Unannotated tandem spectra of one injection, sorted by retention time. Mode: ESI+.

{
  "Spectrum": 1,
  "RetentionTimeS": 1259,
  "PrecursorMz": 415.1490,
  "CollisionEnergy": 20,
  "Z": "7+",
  "masses": [45.033,54.025,59.990,107.048,119.374,119.569,134.927,142.936,145.959,171.099,172.037,283.143,291.804,302.138,315.138,343.285,413.268,413.324,415.153,603.679,604.301,703.152],
  "heights": [36,5,29,28,5,5,5,100,28,18,22,5,5,9,16,20,11,20,24,5,5,5]
}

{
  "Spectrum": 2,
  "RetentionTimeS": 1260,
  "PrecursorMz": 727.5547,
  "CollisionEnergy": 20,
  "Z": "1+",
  "masses": [46.066,147.117,169.043,281.050,339.193,347.250,357.161,357.203,358.205,359.215,361.230,362.258,523.421,551.498,593.439,613.445,642.412,649.763,685.556,725.500,725.542,727.547],
  "heights": [34,16,12,14,21,10,16,18,17,42,13,12,17,17,12,10,14,15,11,10,76,100]
}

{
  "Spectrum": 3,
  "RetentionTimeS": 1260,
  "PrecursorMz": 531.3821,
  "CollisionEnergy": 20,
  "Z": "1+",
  "masses": [158.911,225.183,259.720,275.124,287.951,323.938,342.313,349.174,357.141,464.141,464.385,491.743,518.811,531.383],
  "heights": [5,5,2,6,8,2,2,6,9,5,12,2,2,100]
}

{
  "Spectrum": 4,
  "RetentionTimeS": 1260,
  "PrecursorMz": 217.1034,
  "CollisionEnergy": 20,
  "masses": [72.055,161.060,184.111,217.104],
  "heights": [41,41,77,100]
}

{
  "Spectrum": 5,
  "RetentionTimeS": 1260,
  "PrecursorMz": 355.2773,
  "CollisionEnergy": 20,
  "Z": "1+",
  "masses": [45.035,58.064,72.080,181.839,196.188,200.064,278.314,292.126,295.829,326.815,331.689,355.281],
  "heights": [41,24,33,5,5,5,5,5,5,5,5,100]
}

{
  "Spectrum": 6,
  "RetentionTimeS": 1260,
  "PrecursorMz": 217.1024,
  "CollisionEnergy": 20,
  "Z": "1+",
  "masses": [41.026,41.200,50.888,58.187,76.652,109.819,155.361,204.135,217.105],
  "heights": [20,10,10,10,10,10,10,10,100]
}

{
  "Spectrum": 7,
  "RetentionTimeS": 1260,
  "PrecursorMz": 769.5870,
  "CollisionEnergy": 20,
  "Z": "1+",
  "masses": [59.049,67.054,121.100,153.122,161.140,184.073,189.161,217.191,254.752,317.204,326.171,331.185,333.199,335.215,361.231,598.550,632.467,703.561,704.566,767.336,767.582,769.588],
  "heights": [19,13,20,21,13,28,13,13,13,21,13,15,17,28,15,13,17,30,14,13,20,100]
}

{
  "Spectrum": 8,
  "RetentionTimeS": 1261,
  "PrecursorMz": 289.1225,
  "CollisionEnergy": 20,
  "masses": [40.961,43.054,45.034,88.078,108.997,144.081,190.159,242.243,247.174,283.757,286.797,289.123],
  "heights": [12,24,25,15,3,10,3,13,10,3,3,100]
}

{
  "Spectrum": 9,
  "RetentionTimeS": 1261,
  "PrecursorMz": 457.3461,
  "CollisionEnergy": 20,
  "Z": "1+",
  "masses": [45.034,57.069,123.116,265.962,287.049,338.354,361.254,372.231,455.003,457.346],
  "heights": [29,34,22,28,31,12,6,6,6,100]
}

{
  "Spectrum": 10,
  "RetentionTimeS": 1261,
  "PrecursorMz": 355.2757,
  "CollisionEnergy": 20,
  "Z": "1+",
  "masses": [43.056,58.065,81.065,107.128,140.140,161.016,296.294,355.280],
  "heights": [33,34,16,5,38,25,19,100]
}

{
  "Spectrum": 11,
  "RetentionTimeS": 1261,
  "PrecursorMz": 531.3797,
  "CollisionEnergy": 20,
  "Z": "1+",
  "masses": [53.038,95.086,111.937,124.160,186.840,226.948,274.931,313.027,330.163,464.387,465.391,466.391,504.272,513.376,531.383],
  "heights": [10,10,2,2,2,7,2,2,2,17,7,6,2,2,100]
}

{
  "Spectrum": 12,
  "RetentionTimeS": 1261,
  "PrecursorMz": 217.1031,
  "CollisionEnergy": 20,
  "masses": [105.918,204.068,217.103],
  "heights": [13,100,88]
}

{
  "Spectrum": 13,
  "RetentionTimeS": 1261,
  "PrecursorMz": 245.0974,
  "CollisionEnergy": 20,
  "masses": [43.057,44.049,74.455,99.662,99.800,140.939,159.911,160.092,245.099],
  "heights": [74,40,15,15,15,15,15,100,48]
}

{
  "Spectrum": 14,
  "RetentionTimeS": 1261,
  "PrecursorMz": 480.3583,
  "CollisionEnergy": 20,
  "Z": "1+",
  "masses": [164.919,180.109,184.084,215.755,235.842,239.053,250.982,257.127,272.293,311.128,414.135,426.172,443.987,475.725],
  "heights": [100,28,9,12,9,29,9,9,20,36,23,43,9,9]
}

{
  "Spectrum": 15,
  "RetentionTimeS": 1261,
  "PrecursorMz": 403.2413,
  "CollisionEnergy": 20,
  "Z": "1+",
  "masses": [45.034,62.981,94.960,158.962,231.283,265.955,283.265,394.675,403.243],
  "heights": [13,13,2,10,2,8,6,2,100]
}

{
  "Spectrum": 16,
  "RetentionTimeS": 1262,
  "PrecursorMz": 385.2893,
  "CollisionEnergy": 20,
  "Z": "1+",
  "masses": [44.015,89.050,129.098,198.077,273.261,291.348,322.315,327.751,385.287],
  "heights": [23,5,5,5,5,5,11,5,100]
}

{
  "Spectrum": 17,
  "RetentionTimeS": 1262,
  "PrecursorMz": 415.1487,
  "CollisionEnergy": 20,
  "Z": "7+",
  "masses": [47.067,48.731,57.799,62.981,70.981,113.703,116.052,142.938,143.937,149.201,213.957,273.872,313.383,330.803,416.772,417.040,417.259,481.033,748.256,787.803,796.855,815.401],
  "heights": [35,8,8,46,8,8,32,100,33,8,29,18,8,8,9,39,43,8,8,8,8,8]
}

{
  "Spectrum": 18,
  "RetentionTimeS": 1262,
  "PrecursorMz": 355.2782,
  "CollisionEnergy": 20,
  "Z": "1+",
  "masses": [58.073,59.989,84.993,142.149,184.210,216.937,224.210,320.259,355.279],
  "heights": [25,21,4,4,4,4,4,4,100]
}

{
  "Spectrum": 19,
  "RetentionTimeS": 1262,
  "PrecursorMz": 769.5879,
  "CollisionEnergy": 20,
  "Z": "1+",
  "masses": [46.064,124.995,135.000,164.150,184.072,239.233,335.215,362.917,374.327,493.379,498.893,503.352,513.315,514.355,549.890,595.305,597.483,633.436,701.585,703.555,704.566,769.587],
  "heights": [11,18,12,10,84,9,32,10,8,8,8,9,9,9,15,8,12,10,13,14,17,100]
}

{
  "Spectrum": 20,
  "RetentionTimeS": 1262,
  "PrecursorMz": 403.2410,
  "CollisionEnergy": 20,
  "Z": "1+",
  "masses": [41.038,129.985,150.110,183.084,212.116,218.198,233.135,283.263,327.313,350.197,403.241],
  "heights": [17,36,8,12,3,3,6,14,3,3,100]
}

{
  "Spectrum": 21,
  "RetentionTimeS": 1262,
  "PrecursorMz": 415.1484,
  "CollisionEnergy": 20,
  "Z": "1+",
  "masses": [57.069,142.937,144.936,176.993,231.968,357.143,415.147],
  "heights": [17,100,18,5,11,11,9]
}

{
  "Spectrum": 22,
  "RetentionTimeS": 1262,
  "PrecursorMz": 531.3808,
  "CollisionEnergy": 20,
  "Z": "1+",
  "masses": [43.061,47.938,86.095,88.075,93.874,114.136,155.028,188.058,226.950,237.288,321.786,365.419,432.272,465.389,531.382],
  "heights": [17,3,19,14,3,3,19,3,8,3,3,3,6,21,100]
}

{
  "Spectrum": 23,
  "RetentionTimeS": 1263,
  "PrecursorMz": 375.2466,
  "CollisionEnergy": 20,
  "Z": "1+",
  "masses": [116.053,249.108,268.956,296.887,299.356,375.247],
  "heights": [2,1,1,1,1,100]
}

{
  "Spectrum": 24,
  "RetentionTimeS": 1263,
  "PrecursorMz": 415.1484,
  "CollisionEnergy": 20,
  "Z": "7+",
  "masses": [57.070,116.050,142.938,143.761,172.114,303.096,396.363,413.321,415.144,417.033,417.242],
  "heights": [20,8,100,4,12,5,11,8,5,4,7]
}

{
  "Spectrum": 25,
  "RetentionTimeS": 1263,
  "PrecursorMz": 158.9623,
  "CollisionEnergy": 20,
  "masses": [45.235,53.398,84.994,97.353,100.023,134.719,154.490],
  "heights": [100,100,100,100,100,100,100]
}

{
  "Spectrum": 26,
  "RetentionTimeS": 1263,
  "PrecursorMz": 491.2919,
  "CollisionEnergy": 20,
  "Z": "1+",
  "masses": [46.064,60.043,91.887,117.944,139.036,148.925,225.261,278.723,305.311,346.220,385.178,394.207,405.704,419.489,419.901,425.025,444.405,447.065,491.294],
  "heights": [37,69,7,19,29,30,7,7,7,28,29,7,7,7,7,7,21,23,100]
}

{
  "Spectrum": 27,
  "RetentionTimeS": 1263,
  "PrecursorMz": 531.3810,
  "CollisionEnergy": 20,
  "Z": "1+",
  "masses": [123.942,158.959,173.050,216.146,226.950,290.811,326.102,340.361,371.250,380.025,446.059,464.394,508.984,531.379],
  "heights": [21,21,4,4,16,4,13,4,11,4,12,30,4,100]
}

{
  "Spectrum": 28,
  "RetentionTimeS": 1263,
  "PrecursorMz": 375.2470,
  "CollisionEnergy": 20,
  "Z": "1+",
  "masses": [98.059,236.986,249.109,373.100,375.247],
  "heights": [2,1,2,1,100]
}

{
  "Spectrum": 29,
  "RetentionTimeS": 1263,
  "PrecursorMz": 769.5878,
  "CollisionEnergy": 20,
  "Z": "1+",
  "masses": [47.061,146.980,158.908,165.161,184.070,226.953,265.253,335.217,336.217,451.369,513.398,649.740,677.448,686.548,701.532,703.559,704.551,758.561,758.957,759.567,767.552,769.587],
  "heights": [27,34,18,15,51,22,28,26,14,20,19,23,15,16,29,30,14,37,17,20,15,100]
}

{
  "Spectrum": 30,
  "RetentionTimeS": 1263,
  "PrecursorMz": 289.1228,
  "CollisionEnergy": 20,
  "masses": [243.114,243.240,244.122,289.123],
  "heights": [14,8,11,100]
}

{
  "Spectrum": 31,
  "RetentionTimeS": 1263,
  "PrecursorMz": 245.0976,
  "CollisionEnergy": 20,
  "masses": [55.081,130.951,245.094],
  "heights": [26,26,100]
}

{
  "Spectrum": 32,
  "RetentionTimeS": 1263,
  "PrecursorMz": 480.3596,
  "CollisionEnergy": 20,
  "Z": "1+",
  "masses": [40.962,83.010,97.102,142.939,164.918,278.190,280.233,309.176,353.848,387.074,396.907,415.159,445.319,452.486],
  "heights": [100,14,8,23,30,37,46,32,8,8,8,25,8,16]
}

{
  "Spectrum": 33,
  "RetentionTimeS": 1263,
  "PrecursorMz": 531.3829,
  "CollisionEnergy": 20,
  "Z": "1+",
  "masses": [147.133,245.941,357.143,363.245,424.422,464.384,531.382],
  "heights": [3,3,9,8,11,30,100]
}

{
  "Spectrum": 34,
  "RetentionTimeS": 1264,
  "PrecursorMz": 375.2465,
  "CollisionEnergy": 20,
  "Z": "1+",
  "masses": [84.012,126.973,248.105,375.247],
  "heights": [2,1,2,100]
}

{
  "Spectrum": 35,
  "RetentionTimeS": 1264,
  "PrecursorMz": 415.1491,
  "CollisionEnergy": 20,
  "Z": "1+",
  "masses": [57.069,113.074,116.052,121.010,121.061,142.938,144.814,172.112,172.129,197.026,203.131,229.977,331.907,346.191,391.474,413.133,415.146],
  "heights": [77,7,46,7,7,100,7,32,33,7,36,16,7,34,7,7,34]
}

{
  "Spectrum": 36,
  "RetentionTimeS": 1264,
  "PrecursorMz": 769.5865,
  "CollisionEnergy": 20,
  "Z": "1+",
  "masses": [85.100,90.975,95.084,148.118,156.108,184.073,194.999,279.263,285.255,335.218,513.386,575.500,598.484,599.493,703.557,725.532,758.566,767.224,767.576,767.641,767.973,769.585],
  "heights": [18,21,29,19,18,61,18,17,18,25,15,19,28,15,35,37,19,15,16,23,23,100]
}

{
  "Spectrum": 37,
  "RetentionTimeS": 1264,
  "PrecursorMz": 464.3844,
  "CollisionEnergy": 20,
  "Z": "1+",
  "masses": [158.963,164.921,168.150,200.839,253.130,328.107,331.263,335.033,337.159,363.265,377.188,464.385],
  "heights": [1,1,1,1,1,2,1,1,1,1,1,100]
}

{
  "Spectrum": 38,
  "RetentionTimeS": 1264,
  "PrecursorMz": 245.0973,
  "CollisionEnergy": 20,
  "masses": [76.075,159.205,176.065,218.003,225.955],
  "heights": [100,20,48,20,20]
}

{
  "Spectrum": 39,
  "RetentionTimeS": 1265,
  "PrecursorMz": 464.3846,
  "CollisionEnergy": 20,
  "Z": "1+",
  "masses": [291.241,464.385],
  "heights": [1,100]
}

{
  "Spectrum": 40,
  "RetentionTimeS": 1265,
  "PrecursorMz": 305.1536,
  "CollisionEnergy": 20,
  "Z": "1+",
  "masses": [49.947,62.984,107.147,175.157,289.061,305.155],
  "heights": [5,29,5,5,5,100]
}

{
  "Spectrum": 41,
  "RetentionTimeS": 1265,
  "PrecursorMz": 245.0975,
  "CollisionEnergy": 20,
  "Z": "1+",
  "masses": [57.072,106.003,109.076,149.144,209.906,245.097],
  "heights": [100,15,61,15,15,89]
}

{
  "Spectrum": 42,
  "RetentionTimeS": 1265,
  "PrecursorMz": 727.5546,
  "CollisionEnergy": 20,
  "masses": [46.065,47.069,105.068,135.002,146.981,178.165,184.074,328.174,339.191,357.204,359.185,359.216,359.230,368.333,430.909,543.356,685.431,687.557,704.387,704.457,725.541,727.557],
  "heights": [94,22,16,16,48,15,38,31,34,38,29,40,16,16,19,17,18,26,20,18,50,100]
}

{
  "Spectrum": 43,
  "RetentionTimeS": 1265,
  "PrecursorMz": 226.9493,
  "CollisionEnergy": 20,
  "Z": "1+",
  "masses": [46.986,90.976,90.988],
  "heights": [28,100,13]
}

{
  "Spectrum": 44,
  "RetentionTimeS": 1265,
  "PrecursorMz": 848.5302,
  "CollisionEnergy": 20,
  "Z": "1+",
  "masses": [86.096,146.980,158.963,226.950,242.923,303.894,362.923,378.898,430.909,446.880,465.234,575.498,577.517,597.479,598.484,599.490,721.469,722.473,780.541,781.545,782.560,848.530],
  "heights": [7,31,23,77,33,8,22,7,15,11,9,16,7,65,31,11,40,9,100,29,12,40]
}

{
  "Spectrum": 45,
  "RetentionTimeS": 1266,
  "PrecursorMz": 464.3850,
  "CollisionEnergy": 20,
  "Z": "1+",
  "masses": [90.975,111.039,158.963,168.842,190.914,203.830,216.919,226.949,243.924,260.893,310.912,329.204,362.915,364.923,385.052,399.187,430.907,464.384],
  "heights": [43,8,17,9,5,10,6,100,4,8,5,5,8,5,3,7,8,39]
}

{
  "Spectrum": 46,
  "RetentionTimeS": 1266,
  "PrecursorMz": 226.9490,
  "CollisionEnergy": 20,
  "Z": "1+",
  "masses": [90.976,188.136],
  "heights": [100,7]
}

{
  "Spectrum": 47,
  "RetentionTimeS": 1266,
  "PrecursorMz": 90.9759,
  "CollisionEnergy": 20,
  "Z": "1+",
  "masses": [55.135],
  "heights": [100]
}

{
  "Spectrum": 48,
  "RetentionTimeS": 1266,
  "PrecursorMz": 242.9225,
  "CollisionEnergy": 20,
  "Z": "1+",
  "masses": [43.462,53.130,132.278,138.091,164.249,210.932],
  "heights": [14,14,14,100,14,14]
}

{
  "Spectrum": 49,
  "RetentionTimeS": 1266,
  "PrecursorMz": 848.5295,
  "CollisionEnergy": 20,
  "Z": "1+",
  "masses": [40.961,46.064,146.980,158.963,184.071,226.949,430.909,498.895,547.297,575.497,597.479,598.484,599.490,665.508,721.470,722.471,780.542,781.546,782.553,812.639,846.566,848.527],
  "heights": [11,6,75,21,8,32,8,8,7,22,54,33,14,6,31,17,100,37,10,6,6,74]
}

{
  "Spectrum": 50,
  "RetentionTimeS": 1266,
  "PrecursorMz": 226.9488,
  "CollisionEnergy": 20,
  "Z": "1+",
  "masses": [90.976,139.712,187.955],
  "heights": [100,24,24]
}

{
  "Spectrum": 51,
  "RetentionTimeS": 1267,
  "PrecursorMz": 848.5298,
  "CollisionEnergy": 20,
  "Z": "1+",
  "masses": [86.098,121.102,146.980,188.098,343.019,356.226,419.250,462.219,483.349,575.498,577.510,597.481,598.480,599.486,665.506,721.471,722.476,780.542,781.544,782.549,846.248,848.530],
  "heights": [8,8,62,10,8,7,9,8,7,35,7,86,50,10,10,61,11,97,53,25,9,100]
}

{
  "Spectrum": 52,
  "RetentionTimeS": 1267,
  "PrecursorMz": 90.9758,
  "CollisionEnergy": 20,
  "masses": [52.581,57.467],
  "heights": [100,100]
}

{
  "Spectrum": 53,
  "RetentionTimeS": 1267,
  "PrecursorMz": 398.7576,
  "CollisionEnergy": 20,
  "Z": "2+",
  "masses": [41.038,45.033,45.044,56.965,57.070,86.095,110.975,121.063,124.998,162.944,166.060,184.071,295.194,319.191,320.195,321.207,337.201,370.749,419.250,478.325,479.329,502.322],
  "heights": [11,11,5,13,12,14,6,6,9,13,6,7,7,87,19,6,49,6,7,100,26,8]
}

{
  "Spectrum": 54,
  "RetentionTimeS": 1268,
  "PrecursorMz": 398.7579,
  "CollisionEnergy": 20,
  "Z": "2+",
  "masses": [41.038,45.033,56.058,56.964,57.070,71.074,86.099,106.988,124.999,162.944,184.071,295.191,313.203,319.192,320.195,321.208,337.202,419.253,478.324,479.329,502.324,503.326],
  "heights": [13,14,7,7,8,6,6,6,9,9,14,11,7,97,27,12,19,11,100,21,9,9]
}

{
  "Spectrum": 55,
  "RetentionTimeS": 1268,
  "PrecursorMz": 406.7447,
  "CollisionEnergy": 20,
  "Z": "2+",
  "masses": [41.038,55.054,57.070,57.077,58.064,86.096,124.999,136.989,137.132,163.015,170.994,178.917,184.071,262.250,264.266,333.150,334.155,334.167,335.164,419.253,478.324,479.326],
  "heights": [10,12,13,6,8,13,6,6,6,13,7,9,21,10,8,7,8,9,35,8,100,19]
}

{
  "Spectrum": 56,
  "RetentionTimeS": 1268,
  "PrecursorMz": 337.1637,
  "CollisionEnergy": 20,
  "masses": [43.057,55.017,56.049,57.034,57.069,135.981,136.928,139.038,139.886,167.037,184.071,186.012,190.010,197.010,199.016,213.040,231.041,231.872,251.931,295.116,311.255,319.205],
  "heights": [46,40,47,70,51,53,56,49,48,43,68,59,49,35,54,26,42,31,100,62,67,48]
}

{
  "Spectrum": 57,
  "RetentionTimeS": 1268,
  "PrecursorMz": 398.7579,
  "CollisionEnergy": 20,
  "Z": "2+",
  "masses": [44.050,45.032,57.070,71.072,86.096,133.086,162.944,163.017,166.060,167.038,184.072,221.082,239.232,262.251,319.190,320.192,321.208,337.202,355.211,478.325,479.333,502.317],
  "heights": [11,25,10,15,15,12,10,13,9,10,35,12,10,9,100,19,11,49,11,83,14,9]
}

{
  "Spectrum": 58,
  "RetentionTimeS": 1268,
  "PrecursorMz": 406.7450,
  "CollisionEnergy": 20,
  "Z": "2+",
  "masses": [41.038,43.055,55.053,57.069,57.083,71.071,81.071,86.096,104.107,124.998,163.016,178.915,184.072,239.052,333.146,334.168,335.161,373.211,419.251,420.260,478.324,479.328],
  "heights": [18,10,21,40,10,14,9,28,9,14,14,9,67,11,30,29,36,8,10,10,100,25]
}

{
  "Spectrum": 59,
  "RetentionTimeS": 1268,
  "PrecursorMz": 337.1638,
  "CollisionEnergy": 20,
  "masses": [48.936,57.069,58.501,83.085,112.986,121.101,123.974,135.869,156.981,161.865,170.995,184.071,190.999,197.008,210.862,219.875,227.032,252.955,284.100,296.939,315.808,317.226],
  "heights": [46,68,14,71,58,49,40,62,51,52,45,26,66,54,71,55,66,57,18,100,100,68]
}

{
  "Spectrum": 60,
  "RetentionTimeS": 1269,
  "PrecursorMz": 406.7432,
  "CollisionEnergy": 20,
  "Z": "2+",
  "masses": [41.040,57.069,71.071,98.972,124.999,163.013,170.994,184.071,227.033,227.571,262.247,264.266,311.163,334.149,334.166,335.163,336.163,337.164,339.159,478.324,502.323,503.328],
  "heights": [20,45,16,20,12,11,11,31,15,11,14,22,31,14,38,45,12,20,13,100,16,11]
}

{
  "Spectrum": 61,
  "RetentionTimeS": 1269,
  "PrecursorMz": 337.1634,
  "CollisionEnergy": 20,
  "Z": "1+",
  "masses": [45.034,55.055,80.946,135.978,170.993,183.853,185.866,189.927,232.928,254.816,264.268,286.815,307.708,309.912],
  "heights": [56,89,16,100,16,67,55,89,69,87,51,16,87,76]
}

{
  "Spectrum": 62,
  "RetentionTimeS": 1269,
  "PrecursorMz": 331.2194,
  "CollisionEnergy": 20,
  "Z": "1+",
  "masses": [44.013,51.940,66.985,127.166,130.075,132.901,135.000,137.053,140.948,145.100,160.953,204.877,288.028,328.169,331.221],
  "heights": [85,62,13,13,13,22,32,13,100,75,65,53,47,32,21]
}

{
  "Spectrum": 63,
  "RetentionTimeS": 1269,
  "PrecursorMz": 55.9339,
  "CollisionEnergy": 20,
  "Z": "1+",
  "masses": [55.934],
  "heights": [100]
}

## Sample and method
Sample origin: Homo sapiens
Mass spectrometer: Bruker TIMS tof MS
Preparation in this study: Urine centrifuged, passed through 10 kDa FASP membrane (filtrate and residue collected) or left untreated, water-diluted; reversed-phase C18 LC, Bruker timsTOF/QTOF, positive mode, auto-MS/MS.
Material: urine
Extract: FASP residue (concentrate)
Sample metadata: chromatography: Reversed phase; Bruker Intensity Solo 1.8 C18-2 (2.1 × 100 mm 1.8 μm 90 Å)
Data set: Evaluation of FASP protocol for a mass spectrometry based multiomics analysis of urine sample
